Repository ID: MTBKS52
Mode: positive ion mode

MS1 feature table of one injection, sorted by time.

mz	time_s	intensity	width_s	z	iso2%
134.048	89	4.1e0	4	-	-
440.998	90	4.1e1	4	-	-
147.034	90	3.3e1	4	-	-
175.030	90	2.8e1	3	-	-
673.199	90	2.2e1	2	-	-
201.965	91	3.4e1	4	-	-
263.964	91	2.9e1	3	-	-
102.096	91	2.1e1	22	-	-
229.163	91	3.6e1	5	-	-
114.981	91	8.1e0	4	-	-
147.082	91	6.1e0	4	-	-
128.958	92	1.2e1	4	-	-
155.978	92	4.1e0	5	-	-
185.993	93	6.1e0	4	-	-
308.112	93	4.1e0	4	-	-
155.004	94	2.0e1	3	-	-
117.937	94	6.1e0	3	-	-
128.953	95	1.9e1	3	-	-
104.112	95	1.0e1	5	-	-
135.953	95	9.5e0	2	-	-
144.958	95	4.1e0	4	-	-
142.963	95	9.1e0	6	-	-
120.077	95	4.1e0	6	-	-
276.001	96	1.8e1	4	-	-
185.956	96	1.4e1	7	-	-
189.049	96	5.1e0	5	-	-
275.997	98	1.2e1	5	-	-
114.978	98	9.1e0	5	-	-
111.973	98	7.1e0	4	-	-
332.135	98	5.1e0	9	-	-
322.600	98	1.0e1	5	-	-
157.972	98	4.1e0	6	-	-
213.968	99	5.1e0	4	-	-
160.120	99	4.1e0	4	-	-
115.041	100	5.1e0	8	-	-
357.931	100	3.0e0	3	-	-
158.967	101	2.9e1	12	-	-
160.998	101	6.1e0	6	-	-
117.938	101	8.1e0	4	-	-
111.020	101	5.1e0	6	-	-
124.053	102	2.4e1	5	-	-
357.931	102	3.0e0	3	-	-
145.964	102	9.8e0	3	-	-
156.976	102	4.1e0	4	-	-
113.968	103	3.6e1	18	-	-
101.033	103	5.9e0	5	-	-
182.962	103	5.1e0	3	-	-
163.947	103	5.1e0	6	-	-
143.968	104	1.8e1	6	-	-
130.054	104	2.8e1	2	-	-
135.950	104	1.5e1	5	-	-
182.086	104	1.2e1	5	-	-
107.952	104	4.1e0	2	-	-
207.053	104	3.0e0	4	-	-
229.980	105	1.1e1	4	-	-
193.932	105	7.1e0	4	-	-
130.974	106	1.9e1	9	-	-
118.947	106	7.1e0	4	-	-
172.064	106	6.1e0	4	-	-
182.973	108	7.1e0	5	-	-
185.948	109	1.1e1	5	-	-
643.182	109	1.8e1	11	-	-
696.091	109	6.1e0	3	-	-
128.960	110	2.0e1	6	-	-
104.114	111	7.1e0	3	-	-
205.036	111	2.1e1	5	-	-
186.965	111	1.4e1	7	-	-
128.036	111	6.1e0	5	-	-
111.025	112	7.1e0	4	-	-
100.510	112	5.1e0	2	-	-
118.952	112	5.1e0	4	-	-
148.069	112	4.7e0	2	-	-
229.160	112	3.8e1	5	-	-
298.575	113	2.5e1	4	-	-
137.079	113	1.8e1	3	-	-
361.007	113	1.6e1	4	-	-
615.169	113	3.7e1	4	-	-
666.088	113	3.0e1	3	-	-
538.128	113	2.8e1	3	1	-
152.061	113	2.6e1	3	-	-
275.571	113	2.5e1	3	-	-
119.052	113	2.5e1	4	-	-
350.048	113	1.6e1	3	-	-
185.998	113	1.0e1	5	-	-
261.023	113	7.5e0	4	-	-
130.054	114	3.7e1	4	-	-
189.965	114	2.8e1	4	-	-
241.165	114	2.8e1	7	-	-
245.999	114	5.1e0	4	-	-
139.970	115	6.1e0	5	-	-
145.967	116	1.1e1	3	-	-
116.072	116	4.1e0	7	-	-
158.972	116	2.6e1	5	-	-
169.021	116	1.5e1	4	-	-
130.969	117	1.9e1	11	-	-
133.112	118	3.0e1	3	-	-
260.167	119	2.5e1	3	-	-
247.133	119	1.3e1	4	-	-
258.889	120	5.1e0	3	-	-
130.973	121	2.5e1	5	-	-
186.965	121	1.5e1	4	-	-
130.056	122	8.1e0	5	-	-
117.940	122	5.1e0	3	-	-
258.154	122	1.1e1	4	-	-
276.000	122	8.1e0	4	-	-
152.064	123	4.1e1	3	-	-
165.072	123	5.1e0	4	-	-
114.976	124	1.0e1	4	-	-
107.077	125	7.1e0	4	-	-
114.972	125	6.1e0	5	-	-
130.971	125	2.7e1	5	-	-
100.514	126	5.1e0	6	-	-
155.006	126	2.7e1	7	-	-
241.159	126	1.3e1	6	-	-
182.979	126	1.0e1	3	-	-
184.066	127	1.6e1	6	-	-
185.947	127	6.1e0	6	-	-
169.982	127	5.1e0	7	-	-
111.023	128	1.7e1	7	-	-
317.189	128	5.7e0	5	-	-
143.968	129	1.5e1	6	-	-
142.963	130	1.3e1	7	-	-
478.110	130	1.2e1	4	-	-
128.957	131	3.5e1	26	-	-
111.983	131	1.0e1	11	-	-
132.105	131	6.7e0	4	-	-
186.963	132	2.3e1	6	-	-
201.009	132	1.1e1	5	-	-
128.954	134	2.6e1	3	-	-
145.930	134	8.1e0	4	-	-
185.943	134	5.1e0	5	-	-
142.969	135	9.2e0	3	-	-
107.072	135	6.1e0	3	-	-
149.966	136	5.1e0	3	-	-
244.999	137	7.1e0	4	-	-
139.039	137	5.1e0	4	-	-
115.972	138	1.1e1	5	-	-
156.975	138	8.1e0	2	-	-
112.963	138	7.8e0	6	-	-
112.021	138	6.1e0	8	-	-
307.100	139	6.1e0	4	-	-
111.023	139	1.6e1	17	-	-
125.982	139	4.1e0	4	-	-
102.093	140	2.1e1	7	-	-
100.509	140	7.1e0	6	-	-
140.999	141	7.1e0	4	-	-
115.981	141	5.3e0	4	-	-
153.007	141	4.1e0	3	-	-
112.969	141	4.1e0	5	-	-
129.964	142	4.1e0	5	-	-
101.015	143	3.0e0	4	-	-
158.010	143	1.0e1	4	-	-
112.016	143	6.1e0	7	-	-
130.971	144	3.0e1	13	-	-
117.962	144	9.1e0	9	-	-
243.047	144	4.1e0	3	-	-
115.963	144	7.1e0	3	-	-
110.020	144	5.1e0	7	-	-
241.893	145	5.1e0	5	-	-
336.056	146	8.1e0	2	-	-
186.961	146	2.4e1	6	-	-
155.005	147	2.9e1	4	-	-
100.509	148	8.9e0	4	-	-
155.009	149	3.5e1	12	-	-
139.973	149	1.5e1	4	-	-
159.974	150	6.1e0	4	-	-
243.990	151	1.0e1	4	-	-
452.176	151	7.1e0	4	-	-
107.074	151	5.1e0	5	-	-
307.092	151	5.1e0	5	-	-
103.055	153	1.3e1	3	-	-
100.512	154	7.0e0	3	-	-
188.043	155	1.2e1	3	-	-
139.969	155	9.1e0	4	-	-
114.969	155	8.1e0	5	-	-
129.959	155	4.1e0	4	-	-
130.971	156	2.9e1	12	-	-
201.014	158	1.3e1	4	-	-
202.963	158	6.1e0	4	-	-
382.213	159	3.8e0	5	-	-
182.989	159	1.3e1	3	-	-
115.971	159	9.1e0	9	-	-
100.514	159	7.1e0	3	-	-
412.035	159	4.1e0	3	-	-
186.965	160	2.2e1	16	-	-
165.055	160	9.1e0	4	-	-
155.008	161	3.7e1	30	-	-
130.969	162	2.9e1	6	-	-
171.158	162	4.1e0	2	-	-
107.074	163	5.1e0	9	-	-
145.935	164	7.1e0	4	-	-
143.967	165	9.1e0	5	-	-
246.149	165	6.3e0	3	-	-
102.017	165	5.1e0	4	-	-
111.988	166	9.1e0	3	-	-
201.013	167	1.6e1	5	-	-
185.993	167	1.3e1	4	-	-
115.973	167	1.0e1	5	-	-
100.512	167	9.1e0	2	-	-
231.978	167	7.1e0	5	-	-
169.975	167	5.1e0	4	-	-
236.941	167	4.1e0	5	-	-
182.994	168	1.1e1	3	-	-
110.023	168	1.1e1	15	-	-
112.964	168	6.1e0	5	-	-
142.969	169	1.0e1	5	-	-
140.960	170	8.1e0	4	-	-
112.964	170	6.1e0	5	-	-
115.970	173	8.4e0	3	-	-
189.130	173	1.4e1	3	-	-
139.964	173	1.1e1	4	-	-
142.962	174	7.1e0	3	-	-
102.015	174	4.1e0	5	-	-
130.973	175	3.4e1	20	-	-
145.937	175	9.3e0	4	-	-
186.964	175	2.0e1	5	-	-
476.181	176	1.2e1	2	-	-
243.141	176	1.2e1	3	-	-
135.104	177	1.9e1	4	-	-
201.018	177	1.3e1	6	-	-
112.971	178	4.1e0	4	-	-
149.026	179	5.1e0	8	-	-
235.072	179	1.0e1	3	-	-
172.009	179	4.1e0	5	-	-
189.063	179	4.1e0	4	-	-
157.087	180	6.1e0	3	-	-
117.974	180	7.1e0	4	-	-
298.102	183	3.1e1	3	-	-
158.008	183	1.2e1	5	-	-
116.075	183	3.1e0	4	-	-
112.022	185	1.1e1	3	-	-
114.978	185	9.6e0	4	-	-
149.958	185	6.1e0	4	-	-
155.008	186	3.8e1	9	-	-
102.095	186	2.5e1	55	-	-
128.957	187	3.8e1	10	-	-
114.972	189	1.1e1	7	-	-
111.976	189	8.4e0	6	-	-
187.004	189	5.1e0	4	-	-
159.969	190	1.0e1	3	-	-
139.977	190	9.2e0	3	-	-
158.004	190	9.1e0	4	-	-
185.987	191	2.0e1	5	-	-
189.077	191	3.8e1	4	-	-
186.962	191	2.2e1	5	-	-
149.953	191	6.1e0	9	-	-
112.027	192	9.1e0	5	-	-
156.010	193	6.1e0	4	-	-
406.141	193	2.2e1	3	-	-
201.020	193	1.5e1	5	-	-
443.040	193	8.4e0	3	-	-
179.078	193	4.1e0	5	-	-
142.963	194	8.3e0	7	-	-
177.060	194	4.1e0	5	-	-
100.511	194	8.1e0	11	-	-
121.129	194	6.1e0	3	-	-
130.969	195	2.8e1	3	-	-
112.022	195	9.1e0	6	-	-
169.981	195	8.5e0	4	-	-
155.009	198	4.0e1	7	-	-
149.957	198	6.1e0	5	-	-
100.013	198	4.1e0	6	-	-
383.104	199	4.1e0	4	-	-
151.955	199	3.0e0	7	-	-
100.512	199	1.1e1	6	-	-
283.184	200	2.7e1	3	-	-
111.024	201	2.5e1	25	-	-
757.223	201	1.9e1	3	1	-
114.975	201	1.1e1	8	-	-
128.958	202	3.4e1	12	-	-
193.933	203	3.4e0	5	-	-
155.006	204	3.5e1	13	-	-
112.024	204	7.1e0	7	-	-
145.974	205	4.1e0	3	-	-
114.971	206	7.9e0	4	-	-
100.516	206	5.8e0	3	-	-
100.022	208	4.1e0	5	-	-
693.083	208	1.5e1	3	-	-
102.092	209	2.2e1	4	-	-
611.170	210	3.7e1	4	-	-
236.943	210	6.1e0	5	-	-
110.022	211	1.2e1	4	-	-
156.006	211	6.1e0	6	-	-
171.997	211	8.1e0	5	-	-
158.007	212	1.1e1	15	-	-
334.051	213	2.2e1	3	-	-
115.973	213	1.2e1	12	-	-
128.954	214	3.1e1	4	-	-
279.145	214	2.0e1	4	-	-
117.941	214	9.1e0	5	-	-
137.989	214	4.1e0	6	-	-
155.010	214	3.0e1	4	-	-
145.934	214	7.3e0	6	-	-
107.075	215	6.1e0	2	-	-
201.011	215	2.2e1	7	-	-
597.159	216	1.5e1	2	-	-
110.022	216	1.3e1	3	-	-
159.968	216	8.1e0	4	-	-
303.894	216	5.1e0	5	-	-
691.066	216	4.1e0	4	-	-
344.237	217	1.1e1	3	-	-
111.025	217	3.0e1	6	-	-
130.163	218	1.2e1	2	-	-
467.133	220	3.4e1	4	-	-
258.895	220	5.1e0	3	-	-
130.973	220	3.2e1	11	-	-
117.940	220	6.1e0	9	-	-
117.969	221	5.1e0	2	-	-
126.963	221	4.1e0	8	-	-
147.050	221	1.5e1	2	-	-
582.146	222	6.6e0	5	-	-
401.170	222	3.3e1	3	-	-
155.005	222	3.0e1	7	-	-
111.526	222	5.1e0	4	-	-
139.026	222	5.0e0	4	-	-
110.023	223	1.5e1	5	-	-
744.245	223	7.1e0	3	-	-
149.954	224	7.1e0	6	-	-
187.960	224	4.1e0	4	-	-
111.985	224	1.5e1	3	-	-
401.161	224	1.2e1	3	-	-
161.003	224	4.1e0	4	-	-
115.971	225	1.5e1	8	-	-
139.970	225	1.3e1	6	-	-
107.073	225	7.1e0	6	-	-
125.967	225	3.0e0	4	-	-
143.963	226	1.0e1	7	-	-
111.023	227	2.7e1	10	-	-
743.220	227	1.7e1	3	-	-
308.538	227	5.1e0	4	-	-
128.036	227	4.1e0	4	-	-
1215.233	228	1.9e1	2	-	-
1214.195	228	1.9e1	3	-	-
410.029	228	8.8e0	3	-	-
169.980	228	7.4e0	6	-	-
1161.305	228	3.2e1	2	-	-
603.136	228	2.8e1	4	-	-
186.966	228	2.0e1	5	-	-
156.969	228	5.1e0	2	-	-
159.976	229	1.0e1	4	-	-
436.180	229	7.1e0	3	-	-
112.961	229	6.1e0	9	-	-
110.022	230	1.0e1	4	-	-
100.516	230	8.2e0	7	-	-
155.006	230	3.6e1	16	-	-
130.970	230	2.9e1	17	-	-
100.511	230	8.1e0	4	-	-
406.181	231	4.1e1	8	-	-
597.155	231	1.7e1	5	-	-
287.530	231	6.1e0	5	-	-
350.183	231	3.0e0	5	-	-
318.044	232	2.0e1	3	-	-
338.559	232	1.9e1	4	-	-
605.148	232	9.1e0	4	-	-
618.078	233	2.4e1	5	-	-
601.108	233	1.4e1	4	-	-
186.970	233	1.8e1	5	-	-
142.966	233	9.1e0	5	-	-
111.982	234	1.1e1	4	-	-
385.138	234	2.1e1	3	-	-
112.024	234	1.0e1	7	-	-
209.161	235	3.6e1	3	-	-
633.156	235	2.9e1	5	-	-
667.085	235	2.4e1	3	-	-
115.967	235	9.1e0	8	-	-
143.963	235	7.1e0	4	-	-
609.164	235	3.8e1	4	-	-
627.168	235	3.7e1	4	1	-
1222.305	236	1.1e1	3	-	-
696.085	236	7.1e0	4	-	-
515.162	236	3.3e1	4	-	-
757.233	237	3.2e1	3	-	-
185.992	238	1.4e1	4	-	-
111.986	238	1.1e1	5	-	-
102.037	238	3.6e0	9	-	-
182.988	239	1.7e1	2	-	-
110.019	239	1.3e1	3	-	-
100.015	239	4.1e0	5	-	-
121.125	239	6.0e0	3	-	-
114.976	240	1.1e1	5	-	-
258.885	240	4.1e0	4	-	-
209.159	241	1.5e1	3	-	-
130.973	242	2.7e1	8	-	-
128.957	243	3.2e1	11	-	-
335.043	243	3.0e0	4	-	-
186.968	243	2.6e1	3	-	-
201.016	243	1.7e1	3	-	-
143.964	243	1.4e1	5	-	-
111.024	244	2.8e1	17	-	-
111.969	244	4.1e0	5	-	-
436.019	245	2.4e1	3	-	-
102.096	245	2.5e1	26	-	-
341.096	246	4.1e1	5	-	-
139.964	247	1.0e1	6	-	-
100.515	247	7.5e0	8	-	-
151.046	248	2.3e1	3	-	-
142.973	248	8.2e0	5	-	-
100.509	248	6.1e0	4	-	-
445.130	249	1.4e1	3	-	-
529.153	249	6.1e0	5	-	-
